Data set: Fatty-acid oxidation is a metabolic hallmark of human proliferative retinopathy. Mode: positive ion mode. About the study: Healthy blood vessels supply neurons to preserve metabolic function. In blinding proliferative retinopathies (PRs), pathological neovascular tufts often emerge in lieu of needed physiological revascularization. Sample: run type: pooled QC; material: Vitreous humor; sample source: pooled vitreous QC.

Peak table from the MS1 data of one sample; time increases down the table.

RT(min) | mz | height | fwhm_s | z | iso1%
1.67 | 70.810 | 2.3e5 | 4 | - | -
1.67 | 409.183 | 1.7e5 | 4 | - | -
1.67 | 70.922 | 1.5e5 | 3 | - | -
1.67 | 581.243 | 1.4e5 | 3 | - | -
1.68 | 85.076 | 8.0e5 | 3 | - | -
1.68 | 123.079 | 8.0e5 | 4 | - | -
1.68 | 682.363 | 4.9e5 | 4 | 1 | 40
1.68 | 531.274 | 4.7e5 | 4 | 1 | 40
1.68 | 659.287 | 3.1e5 | 5 | 1 | 38
1.68 | 81.045 | 3.1e5 | 2 | - | -
1.68 | 413.266 | 1.9e5 | 4 | - | -
1.68 | 431.179 | 1.8e5 | 4 | - | -
1.68 | 430.087 | 1.4e5 | 6 | - | -
1.68 | 431.085 | 1.1e5 | 7 | - | -
1.68 | 393.206 | 1.1e5 | 3 | - | -
1.69 | 190.071 | 1.1e6 | 4 | 1 | 7
1.69 | 463.130 | 8.0e5 | 4 | 1 | 28
1.69 | 298.082 | 4.5e5 | 4 | - | -
1.69 | 299.062 | 4.3e5 | 7 | - | -
1.69 | 281.051 | 3.7e5 | 6 | - | -
1.69 | 167.055 | 3.6e5 | 5 | - | -
1.69 | 322.078 | 2.8e5 | 7 | - | -
1.69 | 409.201 | 2.1e5 | 5 | - | -
1.69 | 343.284 | 2.0e5 | 4 | - | -
1.69 | 377.268 | 2.0e5 | 5 | - | -
1.69 | 113.132 | 1.9e5 | 5 | - | -
1.69 | 474.379 | 1.8e5 | 6 | - | -
1.69 | 99.117 | 1.7e5 | 5 | - | -
1.69 | 437.435 | 1.5e5 | 4 | - | -
1.69 | 465.430 | 1.5e5 | 4 | - | -
1.69 | 480.157 | 1.4e5 | 3 | - | -
1.69 | 489.313 | 1.4e5 | 4 | - | -
1.69 | 177.040 | 1.3e5 | 3 | - | -
1.69 | 150.044 | 1.1e5 | 4 | - | -
1.69 | 151.042 | 1.1e5 | 3 | - | -
1.69 | 191.071 | 9.8e4 | 5 | - | -
1.70 | 377.229 | 8.0e5 | 4 | 1 | 17
1.70 | 203.128 | 4.3e5 | 4 | - | -
1.70 | 247.133 | 2.9e5 | 4 | - | -
1.70 | 360.311 | 2.4e5 | 5 | - | -
1.70 | 403.305 | 2.0e5 | 5 | - | -
1.70 | 353.209 | 1.1e5 | 4 | - | -
1.70 | 341.305 | 9.8e4 | 10 | - | -
1.71 | 139.112 | 1.5e6 | 5 | 1 | 10
1.71 | 420.332 | 1.2e6 | 5 | 1 | 24
1.71 | 313.274 | 4.4e5 | 5 | 1 | 25
1.71 | 395.388 | 2.0e5 | 4 | - | -
1.71 | 577.482 | 2.0e5 | 4 | - | -
1.71 | 473.318 | 2.0e5 | 5 | - | -
1.71 | 473.282 | 1.7e5 | 3 | - | -
1.71 | 389.111 | 1.5e5 | 5 | - | -
1.71 | 575.466 | 1.3e5 | 5 | - | -
1.71 | 502.410 | 1.3e5 | 6 | - | -
1.71 | 131.085 | 1.2e5 | 5 | - | -
1.71 | 619.491 | 1.2e5 | 3 | - | -
1.71 | 459.266 | 1.1e5 | 4 | - | -
1.71 | 519.403 | 1.1e5 | 4 | - | -
1.71 | 119.068 | 1.1e5 | 3 | - | -
1.71 | 579.498 | 1.0e5 | 4 | - | -
1.72 | 788.287 | 3.9e5 | 4 | 1 | 48
1.72 | 462.210 | 3.4e5 | 4 | 1 | 28
1.72 | 337.234 | 3.2e5 | 5 | - | -
1.72 | 467.373 | 2.5e5 | 6 | - | -
1.72 | 157.122 | 2.5e5 | 13 | - | -
1.72 | 282.251 | 2.4e5 | 5 | - | -
1.72 | 423.383 | 1.8e5 | 4 | - | -
1.72 | 584.252 | 1.5e5 | 3 | - | -
1.72 | 355.227 | 1.3e5 | 5 | - | -
1.72 | 481.425 | 1.2e5 | 5 | - | -
1.72 | 281.164 | 1.2e5 | 3 | - | -
1.72 | 409.367 | 1.1e5 | 6 | - | -
1.72 | 399.326 | 1.0e5 | 12 | - | -
1.72 | 523.436 | 9.6e4 | 4 | - | -
1.72 | 585.271 | 1.2e6 | 4 | 1 | 33
1.72 | 171.138 | 1.0e6 | 6 | 1 | 9
1.72 | 584.263 | 7.2e5 | 4 | - | -
1.72 | 299.139 | 6.5e5 | 4 | 1 | 22
1.72 | 285.242 | 3.7e5 | 5 | - | -
1.72 | 353.341 | 3.5e5 | 4 | - | -
1.72 | 297.279 | 2.2e5 | 6 | - | -
1.72 | 491.371 | 1.4e5 | 4 | - | -
1.72 | 451.378 | 1.3e5 | 4 | - | -
1.72 | 365.341 | 1.1e5 | 5 | - | -
1.73 | 556.275 | 1.2e6 | 4 | 1 | 28
1.73 | 251.047 | 1.1e6 | 4 | 1 | 13
1.73 | 467.227 | 9.8e5 | 4 | 1 | 29
1.73 | 668.255 | 5.6e5 | 4 | 1 | 41
1.73 | 313.143 | 3.7e5 | 4 | - | -
1.73 | 283.263 | 3.7e5 | 6 | - | -
1.73 | 469.388 | 2.7e5 | 4 | - | -
1.73 | 381.336 | 2.6e5 | 5 | - | -
1.73 | 521.420 | 2.4e5 | 5 | - | -
1.73 | 512.285 | 2.1e5 | 4 | - | -
1.73 | 121.028 | 1.9e5 | 5 | - | -
1.73 | 321.241 | 1.8e5 | 10 | - | -
1.73 | 345.257 | 1.8e5 | 3 | - | -
1.73 | 91.054 | 1.7e5 | 5 | - | -
1.73 | 337.143 | 1.7e5 | 5 | - | -
1.73 | 379.321 | 1.7e5 | 7 | - | -
1.73 | 323.294 | 1.7e5 | 6 | - | -
1.73 | 604.405 | 1.5e5 | 3 | - | -
1.73 | 325.310 | 1.5e5 | 5 | - | -
1.73 | 439.378 | 1.4e5 | 5 | - | -
1.73 | 389.269 | 1.4e5 | 4 | - | -
1.73 | 407.352 | 1.3e5 | 6 | - | -
1.73 | 495.404 | 1.3e5 | 5 | - | -
1.73 | 369.125 | 1.2e5 | 3 | - | -
1.73 | 460.194 | 1.0e5 | 3 | - | -
1.73 | 393.336 | 9.8e4 | 5 | - | -
1.73 | 435.346 | 9.8e4 | 6 | - | -
1.74 | 299.258 | 1.1e6 | 5 | 1 | 17
1.74 | 281.247 | 1.1e6 | 6 | - | -
1.74 | 190.050 | 1.1e6 | 4 | 1 | 9
1.74 | 223.096 | 1.0e6 | 4 | 1 | 11
1.74 | 489.211 | 9.3e5 | 4 | 1 | 28
1.74 | 287.222 | 5.9e5 | 4 | 1 | 21
1.74 | 343.154 | 5.7e5 | 4 | 1 | 19
1.74 | 304.248 | 4.8e5 | 4 | - | -
1.74 | 263.237 | 3.4e5 | 8 | - | -
1.74 | 475.297 | 2.8e5 | 4 | - | -
1.74 | 505.183 | 2.5e5 | 4 | - | -
1.74 | 546.233 | 2.4e5 | 4 | - | -
1.74 | 361.237 | 2.3e5 | 8 | - | -
1.74 | 511.194 | 2.1e5 | 4 | - | -
1.74 | 309.279 | 1.9e5 | 8 | - | -
1.74 | 295.263 | 1.9e5 | 6 | - | -
1.74 | 253.252 | 1.8e5 | 6 | - | -
1.74 | 317.115 | 1.7e5 | 4 | - | -
1.74 | 265.252 | 1.5e5 | 6 | - | -
1.74 | 421.367 | 1.4e5 | 5 | - | -
1.74 | 425.326 | 1.3e5 | 7 | - | -
1.74 | 236.114 | 1.3e5 | 4 | - | -
1.74 | 405.372 | 1.1e5 | 5 | - | -
1.74 | 423.347 | 1.1e5 | 5 | - | -
1.74 | 367.321 | 1.1e5 | 4 | - | -
1.74 | 465.357 | 1.0e5 | 5 | - | -
1.74 | 449.362 | 1.0e5 | 5 | - | -
1.74 | 245.226 | 9.9e4 | 5 | - | -
1.74 | 526.431 | 9.7e4 | 7 | - | -
1.74 | 300.202 | 9.6e4 | 84 | - | -
1.75 | 311.294 | 6.5e5 | 4 | 1 | 23
1.75 | 289.237 | 4.2e5 | 4 | - | -
1.75 | 271.227 | 3.2e5 | 5 | - | -
1.75 | 156.138 | 3.1e5 | 5 | - | -
1.75 | 221.117 | 3.0e5 | 6 | - | -
1.75 | 339.289 | 3.0e5 | 4 | - | -
1.75 | 353.138 | 2.8e5 | 4 | - | -
1.75 | 344.279 | 2.7e5 | 5 | - | -
1.75 | 294.206 | 2.4e5 | 4 | - | -
1.75 | 596.234 | 2.4e5 | 3 | - | -
1.75 | 397.331 | 1.9e5 | 6 | - | -
1.75 | 233.190 | 1.9e5 | 14 | - | -
1.75 | 97.101 | 1.7e5 | 12 | - | -
1.75 | 528.223 | 1.4e5 | 3 | - | -
1.75 | 452.249 | 1.3e5 | 3 | - | -
1.75 | 453.357 | 1.3e5 | 4 | - | -
1.75 | 297.058 | 1.2e5 | 3 | - | -
1.75 | 207.211 | 1.2e5 | 5 | - | -
1.75 | 337.310 | 1.1e5 | 5 | - | -
1.75 | 441.321 | 1.1e5 | 4 | - | -
1.75 | 363.325 | 1.1e5 | 7 | - | -
1.75 | 351.326 | 1.0e5 | 5 | - | -
1.75 | 324.217 | 9.7e4 | 3 | - | -
1.75 | 179.179 | 9.6e4 | 6 | - | -
1.76 | 321.166 | 1.2e6 | 4 | 1 | 15
1.76 | 378.212 | 6.2e5 | 7 | 1 | 14
1.76 | 553.390 | 3.9e5 | 4 | - | -
1.76 | 277.180 | 2.2e5 | 10 | - | -
1.76 | 268.082 | 1.8e5 | 4 | - | -
1.76 | 562.322 | 1.7e5 | 3 | - | -
1.76 | 351.289 | 1.5e5 | 6 | - | -
1.76 | 303.232 | 1.3e5 | 6 | - | -
1.76 | 233.226 | 1.3e5 | 5 | - | -
1.76 | 257.211 | 1.1e5 | 3 | - | -
1.76 | 267.268 | 1.1e5 | 5 | - | -
1.76 | 427.305 | 1.0e5 | 2 | - | -
1.76 | 239.237 | 1.0e5 | 6 | - | -
1.77 | 269.247 | 1.6e6 | 4 | 1 | 17
1.77 | 116.053 | 1.1e6 | 7 | - | -
1.77 | 446.238 | 6.6e5 | 4 | 1 | 21
1.77 | 504.280 | 4.8e5 | 4 | 1 | 30
1.77 | 327.078 | 4.6e5 | 4 | - | -
1.77 | 253.216 | 4.4e5 | 7 | - | -
1.77 | 255.232 | 4.2e5 | 5 | - | -
1.77 | 137.132 | 3.2e5 | 12 | - | -
1.77 | 337.273 | 2.3e5 | 7 | - | -
1.77 | 254.211 | 2.2e5 | 6 | - | -
1.77 | 293.247 | 1.9e5 | 8 | - | -
1.77 | 314.269 | 1.7e5 | 4 | - | -
1.77 | 325.274 | 1.7e5 | 5 | - | -
1.77 | 518.259 | 1.6e5 | 4 | - | -
1.77 | 251.237 | 1.4e5 | 4 | - | -
1.77 | 366.373 | 1.4e5 | 3 | - | -
1.77 | 365.305 | 1.1e5 | 5 | - | -
1.77 | 395.315 | 1.1e5 | 5 | - | -
1.78 | 442.171 | 1.3e6 | 4 | 1 | 24
1.78 | 400.306 | 1.0e6 | 4 | 1 | 21
1.78 | 297.242 | 7.2e5 | 6 | 1 | 21
1.78 | 281.102 | 6.3e5 | 4 | - | -
1.78 | 578.259 | 6.3e5 | 5 | 1 | 30
